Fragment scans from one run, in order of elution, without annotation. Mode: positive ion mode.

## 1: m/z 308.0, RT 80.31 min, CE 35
**STRONG** 307.6
**WEAK** 136.9 221.8 249.9 262.0 271.9 279.9 281.0 287.1 288.0 289.9

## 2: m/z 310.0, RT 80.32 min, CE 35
**STRONG** 309.7

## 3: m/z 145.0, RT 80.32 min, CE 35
**STRONG** 144.6

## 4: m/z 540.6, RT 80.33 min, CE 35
**STRONG** 534.7
**MEDIUM** 326.9 522.8
**WEAK** 491.1 497.4 509.3 525.6 535.4 536.3 541.0

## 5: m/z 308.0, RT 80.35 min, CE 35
**STRONG** 307.6
**WEAK** 169.0 187.9 189.8 240.8 248.8 265.8 266.9 272.8 279.8 290.0

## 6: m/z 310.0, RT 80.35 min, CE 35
**STRONG** 309.6
**WEAK** 123.9 132.9 138.9 241.8 243.9 251.0 251.9 275.1 281.8 282.8 291.2 293.0 306.9

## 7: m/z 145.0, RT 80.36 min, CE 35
**STRONG** 144.5

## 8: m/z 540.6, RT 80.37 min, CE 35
**STRONG** 534.7
**MEDIUM** 522.9
**WEAK** 327.0 490.9 509.4 522.1 525.1 533.1 536.3 537.3 540.9

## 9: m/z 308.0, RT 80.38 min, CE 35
**STRONG** 307.7

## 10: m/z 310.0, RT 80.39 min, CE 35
**STRONG** 309.6
**WEAK** 207.9 241.9 265.8 267.0 289.3 291.0 292.1

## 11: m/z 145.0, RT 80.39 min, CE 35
**STRONG** 144.6

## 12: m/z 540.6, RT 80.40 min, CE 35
**STRONG** 534.7
**MEDIUM** 522.9
**WEAK** 326.9 497.6 509.4 522.2 525.3 533.0 536.4

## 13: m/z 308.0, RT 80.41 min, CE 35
**STRONG** 279.8 285.7
**MEDIUM** 263.8 271.8 280.9
**WEAK** 244.0 287.8 290.8

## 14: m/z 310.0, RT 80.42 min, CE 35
**STRONG** 309.7

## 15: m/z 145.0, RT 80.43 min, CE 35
**STRONG** 144.6

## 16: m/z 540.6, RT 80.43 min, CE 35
**STRONG** 534.7
**WEAK** 326.9 509.4 522.1 522.8 524.0 525.4 533.1 536.5 540.9

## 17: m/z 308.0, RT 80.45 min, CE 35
**STRONG** 263.7 266.8 290.0
**MEDIUM** 243.7 244.7
**WEAK** 161.9 272.3 280.7

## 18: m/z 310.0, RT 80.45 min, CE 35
**STRONG** 309.7

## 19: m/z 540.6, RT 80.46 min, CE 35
**STRONG** 534.7
**MEDIUM** 522.7
**WEAK** 326.9 491.0 509.3 532.9 536.8 540.9

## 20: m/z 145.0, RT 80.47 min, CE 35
**STRONG** 144.6

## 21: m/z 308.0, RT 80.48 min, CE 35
**STRONG** 307.7

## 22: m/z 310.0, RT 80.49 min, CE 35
**STRONG** 309.6
**WEAK** 162.9 169.9 173.0 241.8 251.7 269.2 281.8 282.7 292.0 292.7 298.0 300.4

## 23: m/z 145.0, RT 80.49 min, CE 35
**STRONG** 144.6

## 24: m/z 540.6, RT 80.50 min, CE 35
**STRONG** 534.7
**MEDIUM** 326.8 522.9
**WEAK** 491.0 509.5 522.3 523.9 525.2 535.5 536.3 541.0

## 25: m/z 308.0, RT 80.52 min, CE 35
**STRONG** 307.6
**WEAK** 242.8 265.7 267.2 271.8 279.7 280.8 287.2 288.7 289.7

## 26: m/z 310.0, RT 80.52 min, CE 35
**STRONG** 309.7
**WEAK** 112.0 195.9 205.0 207.8 232.9 245.1 250.1 250.8 273.9 281.7 289.9 291.2 292.0

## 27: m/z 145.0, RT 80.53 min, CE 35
**STRONG** 144.6

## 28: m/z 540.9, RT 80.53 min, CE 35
**STRONG** 534.8
**WEAK** 326.9 327.8 491.2 522.3 522.9 523.9 525.2 536.4 537.2 541.1

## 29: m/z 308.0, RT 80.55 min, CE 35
**STRONG** 307.7

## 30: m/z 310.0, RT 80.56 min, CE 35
**STRONG** 309.6
**WEAK** 194.1 196.8 200.0 224.8 243.9 264.3 266.0 268.7 281.8 283.2 289.0 289.9 291.8 292.9

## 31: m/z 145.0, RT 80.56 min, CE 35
**STRONG** 144.6

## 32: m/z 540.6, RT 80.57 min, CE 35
**STRONG** 534.7
**MEDIUM** 522.8
**WEAK** 326.9 490.9 509.3 523.8 525.4 536.3

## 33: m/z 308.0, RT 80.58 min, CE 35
**STRONG** 307.7

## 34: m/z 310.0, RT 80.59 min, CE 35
**STRONG** 309.7

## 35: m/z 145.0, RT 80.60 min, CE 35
**STRONG** 144.6

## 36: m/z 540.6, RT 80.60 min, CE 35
**STRONG** 534.7
**WEAK** 326.8 491.1 522.3 522.9 525.5 532.9 536.4

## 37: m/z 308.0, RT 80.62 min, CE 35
**STRONG** 307.7

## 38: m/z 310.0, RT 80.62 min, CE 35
**STRONG** 309.6
**WEAK** 181.0 229.8 241.8 252.0 263.8 264.7 283.0 291.8 299.8

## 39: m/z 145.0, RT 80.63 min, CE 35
**STRONG** 144.6

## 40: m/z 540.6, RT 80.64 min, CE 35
**STRONG** 534.7
**MEDIUM** 522.8
**WEAK** 326.9 491.1 509.4 523.9 525.3 536.1 537.2

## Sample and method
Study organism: Solanum lycopersicum
MS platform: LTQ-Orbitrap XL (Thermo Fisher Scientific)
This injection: cultivar: Micro-Tom; tissue: fruit; ecotype: Micro-Tom; dev stage: stage 1 fruit; organism: Solanum lycopersicum
Project: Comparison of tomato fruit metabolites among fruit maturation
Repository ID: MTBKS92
